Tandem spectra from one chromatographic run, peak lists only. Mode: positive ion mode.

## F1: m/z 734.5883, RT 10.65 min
732.6434	100

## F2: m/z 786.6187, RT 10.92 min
184.0823	25
335.2559	29
359.2556	23
361.2720	25
393.2954	100
394.2986	28
413.2640	66
414.2671	19
645.5219	55
784.6996	24

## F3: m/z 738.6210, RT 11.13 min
74.0855	6
184.0824	5
311.2599	4
313.2730	3
338.3418	5
413.2631	5
474.3806	3
597.5100	11
736.6767	100

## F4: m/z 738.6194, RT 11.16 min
74.0861	9
184.0823	7
311.2574	6
313.2750	4
338.3401	7
413.2634	6
597.5095	8
736.6760	100

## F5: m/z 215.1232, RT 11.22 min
55.0296	9
57.0468	27
69.0562	16
74.0495	19
88.0722	18
95.0851	13
141.0090	6
172.1786	100
173.1826	12
213.1168	10

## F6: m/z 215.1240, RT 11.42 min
57.0467	18
67.0397	5
69.0562	10
71.0726	6
74.0493	18
83.0437	5
88.0732	8
109.1055	6
111.1215	5
172.1784	100

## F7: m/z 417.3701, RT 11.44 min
57.0468	11
69.0564	5
71.0734	11
85.0966	5
149.0319	15
150.0764	9
151.0842	100
152.0889	13
177.1000	5
191.1156	17

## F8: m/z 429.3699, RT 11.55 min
57.0467	9
71.0733	7
163.1211	7
164.0923	17
165.1000	100
166.1039	9
177.1001	7
191.1149	7
205.1301	11
219.1456	6

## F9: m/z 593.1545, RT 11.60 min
91.0552	35
167.0648	19
221.0917	20
239.1012	51
285.0122	39
299.0637	46
303.0222	23
355.0688	100
357.0663	15
373.0793	25

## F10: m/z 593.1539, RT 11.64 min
91.0550	43
167.0643	22
239.0998	60
240.1002	15
281.0530	13
285.0113	35
299.0624	50
303.0203	30
355.0675	100
373.0782	33

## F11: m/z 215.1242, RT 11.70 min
46.0301	7
55.0290	12
57.0473	22
69.0565	7
74.0493	30
88.0726	11
95.0851	6
172.1789	100
173.1806	8
213.1168	21

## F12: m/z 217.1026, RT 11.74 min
215.1327	100

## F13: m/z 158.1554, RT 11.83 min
54.9926	4
58.0429	100
81.0632	6
85.0601	15
99.0449	40
102.1297	24
123.1228	18

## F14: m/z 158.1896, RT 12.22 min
46.0302	8
54.9925	13
58.0429	100
59.0470	3
81.0639	7
85.0604	14
99.0448	47
100.1143	3
102.1296	50
123.1230	14

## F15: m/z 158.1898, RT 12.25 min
46.0303	7
54.9926	14
58.0430	100
59.0474	4
81.0634	8
85.0603	15
99.0450	55
102.1296	46
103.1333	5
123.1235	11

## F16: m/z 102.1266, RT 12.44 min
46.0305	10
57.0466	38
58.0433	44
59.0389	68
60.0242	17
72.0692	9
74.0863	26
100.1129	13
102.1295	100

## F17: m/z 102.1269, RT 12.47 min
46.0300	25
58.0429	42
59.0390	82
60.0427	3
72.0690	11
74.0858	36
83.0806	6
100.1132	28
102.1294	100

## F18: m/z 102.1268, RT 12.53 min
46.0299	16
57.0467	43
59.0391	54
70.0211	3
72.0687	15
74.0857	34
83.0799	9
100.1143	16
102.1297	100

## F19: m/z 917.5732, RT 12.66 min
579.2793	21
580.2803	12
607.2762	16
608.2853	7
621.2966	21
622.2986	8
638.3053	12
639.3144	100
641.3196	7
885.6957	15

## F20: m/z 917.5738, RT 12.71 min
259.1186	6
552.2841	8
579.2767	26
607.2786	19
621.2980	15
622.3015	6
638.3072	11
639.3131	100
640.3176	38
885.6975	17

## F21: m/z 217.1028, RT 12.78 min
215.1327	100

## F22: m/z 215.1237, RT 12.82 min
46.0298	55
58.0434	69
74.0496	87
85.0967	15
89.0576	23
110.1032	19
123.1225	26
172.1793	100
213.1180	99

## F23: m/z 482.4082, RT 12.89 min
44.9972	29
74.0858	8
89.0569	100
107.0742	12
133.0935	82
177.1213	26
195.1318	9
215.1328	13
239.1547	9
283.1774	34

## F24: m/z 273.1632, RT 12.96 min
58.0430	4
94.0638	4
106.0689	8
130.0721	4
167.0824	31
168.0844	5
180.0899	100
240.2384	5
271.1538	60

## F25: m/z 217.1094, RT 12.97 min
215.1328	86
217.1118	100

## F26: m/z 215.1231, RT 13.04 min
46.0302	63
58.0430	100
72.0693	42
86.0924	66
90.0613	19
95.0853	24
102.0914	26
130.1355	18
172.1787	76
213.1172	72

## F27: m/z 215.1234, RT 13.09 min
46.0302	91
58.0430	71
59.0476	23
70.0534	22
74.0498	63
89.0562	35
116.1110	30
120.0929	30
172.1799	79
213.1181	100

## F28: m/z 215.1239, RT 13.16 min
46.0305	29
57.0465	50
71.0732	29
81.0631	39
86.0929	34
96.0812	25
111.0829	23
172.1795	87
173.1851	33
213.1162	100

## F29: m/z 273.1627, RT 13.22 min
46.0296	5
59.0278	5
79.0464	4
106.0705	5
166.0744	9
167.0821	50
168.0856	9
180.0893	100
182.0990	6
271.1550	68

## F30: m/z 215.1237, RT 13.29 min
46.0303	34
57.0470	100
81.0615	37
83.0413	24
109.1040	30
154.1313	20
172.1790	88
213.1167	74

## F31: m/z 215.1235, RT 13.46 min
46.0303	24
57.0474	44
70.0530	20
74.0488	82
99.0451	19
123.1225	21
159.1026	17
172.1788	100
176.0797	18
213.1160	95

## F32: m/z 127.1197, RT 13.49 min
46.0305	9
55.0292	43
57.0465	31
60.0237	13
69.0561	20
72.0691	100
83.0793	4
85.0720	4
100.0762	6

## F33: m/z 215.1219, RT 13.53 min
46.0303	50
57.0464	100
70.0528	14
74.0490	27
86.0927	23
95.0838	20
107.0718	19
123.1234	17
172.1800	49
213.1168	31

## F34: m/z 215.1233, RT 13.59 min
46.0302	46
57.0467	100
58.0426	75
74.0497	34
83.0436	28
89.0581	19
95.0849	19
123.1231	16
172.1783	54
213.1156	77

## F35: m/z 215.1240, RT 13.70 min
44.9967	40
46.0307	85
58.0429	100
74.0506	38
86.0937	26
95.0834	26
123.1236	41
127.0824	23
172.1789	74
213.1175	97

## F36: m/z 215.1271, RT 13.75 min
46.0300	72
58.0424	100
71.0747	14
74.0494	53
83.0423	21
88.0724	14
95.0838	14
102.0936	17
172.1776	73
213.1160	89

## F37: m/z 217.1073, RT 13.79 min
215.1327	100
215.2645	6

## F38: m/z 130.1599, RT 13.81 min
57.0469	100
59.0391	6
60.0236	7
69.0564	10
72.0689	9
74.0858	32
128.1135	10
128.1497	6

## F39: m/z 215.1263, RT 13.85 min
44.9972	22
57.0467	99
58.0431	61
71.0738	36
83.0439	41
90.0611	21
98.9844	22
123.1239	21
172.1797	34
213.1167	100

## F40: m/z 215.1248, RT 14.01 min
46.0304	48
58.0423	71
71.0737	27
81.0626	36
102.0055	20
133.0967	21
172.1793	100
213.1163	94

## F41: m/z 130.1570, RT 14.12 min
57.0467	100
58.0513	4
60.0238	12
69.0561	8
72.0333	5
74.0860	30
86.0923	3
128.1498	5

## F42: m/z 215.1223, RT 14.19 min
46.0301	40
58.0429	100
71.0738	46
83.0434	35
114.0948	15
123.1205	19
144.1479	15
172.1797	53
213.1168	68

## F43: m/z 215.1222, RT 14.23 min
46.0301	71
58.0433	100
70.0523	27
74.0487	27
81.0617	19
89.0569	23
99.0439	20
123.1230	50
172.1782	45
213.1180	89

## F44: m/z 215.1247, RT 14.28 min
46.0303	24
56.0246	18
57.0469	100
71.0726	19
83.0434	37
89.0560	14
157.0941	22
172.1780	31
213.1176	80

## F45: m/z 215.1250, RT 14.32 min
46.0302	42
58.0429	78
71.0731	40
83.0428	60
89.0572	13
123.1225	19
172.1411	39
213.1181	100

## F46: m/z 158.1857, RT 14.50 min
46.0302	9
54.9926	13
57.0466	37
58.0429	100
59.0474	5
81.0632	7
85.0600	17
99.0450	43
102.1294	57
123.1229	13

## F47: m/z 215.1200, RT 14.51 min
46.0307	40
57.0466	70
59.0459	15
71.0743	22
74.0502	47
81.0638	36
99.0807	13
100.0750	13
172.1804	35
213.1166	100

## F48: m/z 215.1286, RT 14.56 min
46.0305	3
58.0435	3
71.0732	1
74.0504	2
88.0748	1
123.1231	1
163.1606	1
172.1780	2
213.1164	2
215.1326	100

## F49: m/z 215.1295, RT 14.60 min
46.0300	1
57.0465	3
71.0724	1
74.0502	2
83.0442	1
95.0847	1
154.1312	1
172.1789	3
213.1162	4
215.1326	100

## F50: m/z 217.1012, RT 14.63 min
215.1325	100

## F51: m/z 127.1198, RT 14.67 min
46.0302	7
55.0292	44
57.0464	28
60.0237	20
69.0561	18
72.0690	100
82.0588	9
86.0921	9
99.0933	5
108.0843	5

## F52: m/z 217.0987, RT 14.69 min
215.1325	100

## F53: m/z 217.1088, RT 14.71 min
215.1328	93
217.1120	100

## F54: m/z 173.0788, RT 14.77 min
57.0474	27
72.0695	32
74.0501	30
85.0959	5
95.0857	5
102.0962	8
109.1040	5
130.1660	100
131.1701	10
171.1054	7

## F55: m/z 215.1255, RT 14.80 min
56.0250	30
57.0469	57
83.0436	23
95.0839	19
102.0941	18
123.1233	16
172.1797	53
213.1170	100

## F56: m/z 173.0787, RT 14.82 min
57.0472	37
72.0322	10
72.0685	43
74.0502	45
114.0955	8
116.1133	9
130.1659	100
154.1311	9
171.1045	21
171.1588	19

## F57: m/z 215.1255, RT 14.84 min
44.9965	18
46.0301	38
58.0426	55
74.0491	52
80.9418	21
83.0444	15
86.0914	24
172.1796	100
175.0442	17
213.1171	100

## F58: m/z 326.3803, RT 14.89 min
57.0470	1
59.0280	1
98.9849	1
184.2140	1
186.2302	10
326.3773	100

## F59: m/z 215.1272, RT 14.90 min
46.0305	64
57.0465	88
72.0696	22
83.0436	22
90.0610	19
123.1235	17
172.1776	55
213.1162	100

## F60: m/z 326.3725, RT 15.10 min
57.0469	1
59.0280	1
98.9854	1
184.2148	1
186.2301	10
187.2331	1
326.3771	100

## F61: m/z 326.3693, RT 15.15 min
57.0469	12
59.0279	10
184.2146	13
186.2305	100
187.2337	13

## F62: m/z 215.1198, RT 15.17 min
46.0303	40
55.0294	15
57.0469	100
74.0503	22
85.0974	13
88.0726	21
95.0845	14
123.1220	35
172.1788	49
213.1166	61

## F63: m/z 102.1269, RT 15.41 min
46.0301	23
58.0427	51
59.0390	26
60.0237	16
60.0436	3
72.0693	11
73.0722	2
74.0856	28
100.1133	27
102.1297	100

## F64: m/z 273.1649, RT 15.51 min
106.0695	8
167.0818	31
180.0897	100
235.1368	6
247.1291	6
258.1201	6
271.1546	93

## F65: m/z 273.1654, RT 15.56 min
58.0430	17
72.0687	16
106.0670	12
167.0832	23
176.1528	11
180.0889	68
271.1544	100

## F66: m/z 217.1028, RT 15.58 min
58.0426	5
215.1325	100
215.2641	3

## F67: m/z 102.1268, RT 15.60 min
46.0301	18
55.0291	19
57.0467	45
58.0428	38
59.0390	100
60.0239	54
72.0693	9
74.0859	31
100.1134	8
102.1295	92

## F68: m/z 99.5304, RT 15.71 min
55.0291	8
56.9414	94
58.0428	3
59.0389	13
60.0238	100
71.0484	3
74.9649	3
88.0194	7
97.0286	11

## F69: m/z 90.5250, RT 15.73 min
55.0292	100
56.9413	5
65.0219	4
71.9399	7
73.0537	75

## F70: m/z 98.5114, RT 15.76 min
55.0293	17
56.9415	100
59.0277	34
60.0239	55
70.0527	5
74.9642	3
97.0077	16

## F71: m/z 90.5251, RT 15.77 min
44.9985	8
55.0294	84
56.9415	9
72.0697	4
73.0537	100

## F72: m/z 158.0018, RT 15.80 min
56.9416	33
57.0468	7
58.0430	45
78.9896	12
85.0601	7
97.0080	100
106.9949	40
116.9814	21
120.0295	9
125.0090	52

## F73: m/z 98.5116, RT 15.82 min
55.0292	25
56.9416	89
59.0278	51
60.0239	100
70.0514	5
74.9655	8
78.9888	5
82.0594	5
95.0204	3
97.0077	100

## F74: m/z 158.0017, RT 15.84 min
56.9416	28
58.0429	43
62.9844	6
78.9893	9
85.0599	7
97.0078	100
106.9950	25
116.9814	16
120.0289	6
125.0091	56

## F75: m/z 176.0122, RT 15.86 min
62.9841	6
72.9753	4
78.9895	33
88.9785	3
97.0078	100
106.9950	81
116.9814	40
125.0092	42
130.0151	5
148.0273	6

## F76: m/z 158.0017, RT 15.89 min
56.9414	37
58.0428	40
78.9892	10
97.0079	100
106.9949	36
113.0407	8
116.9814	23
120.0295	7
125.0093	60
131.9819	9

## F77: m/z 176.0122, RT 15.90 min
62.9840	6
72.9753	4
78.9895	36
88.9784	3
97.0078	100
106.9950	82
116.9814	41
125.0091	41
130.0151	6
148.0273	5

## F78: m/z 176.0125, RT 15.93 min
62.9841	7
72.9754	4
78.9894	37
88.9784	3
97.0078	100
106.9950	79
116.9815	40
125.0092	40
130.0151	5
148.0271	5

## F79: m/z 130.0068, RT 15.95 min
68.9799	9
72.9260	15
77.9907	22
87.0005	100
90.9458	17
96.0094	68
97.0089	11
105.0180	9
113.9684	82
122.9703	15

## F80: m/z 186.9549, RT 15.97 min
84.9549	100
102.9727	14
120.9867	15
121.9718	10
130.0148	13
138.9994	73
144.0050	10
148.0275	31
162.0164	20
166.0379	52

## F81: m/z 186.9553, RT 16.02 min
84.9549	100
97.0071	10
102.9719	12
120.9866	17
121.9720	13
130.0149	15
138.9994	89
148.0276	29
162.0163	21
166.0377	50

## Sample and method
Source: Taonia atomaria
Instrument: LCMS-qTOF
Preparation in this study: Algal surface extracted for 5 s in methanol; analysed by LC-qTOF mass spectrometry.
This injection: material: algal surface extract; extract: methanol, 5 s surface dip
Study: Taonia atomaria EMPREINTES project
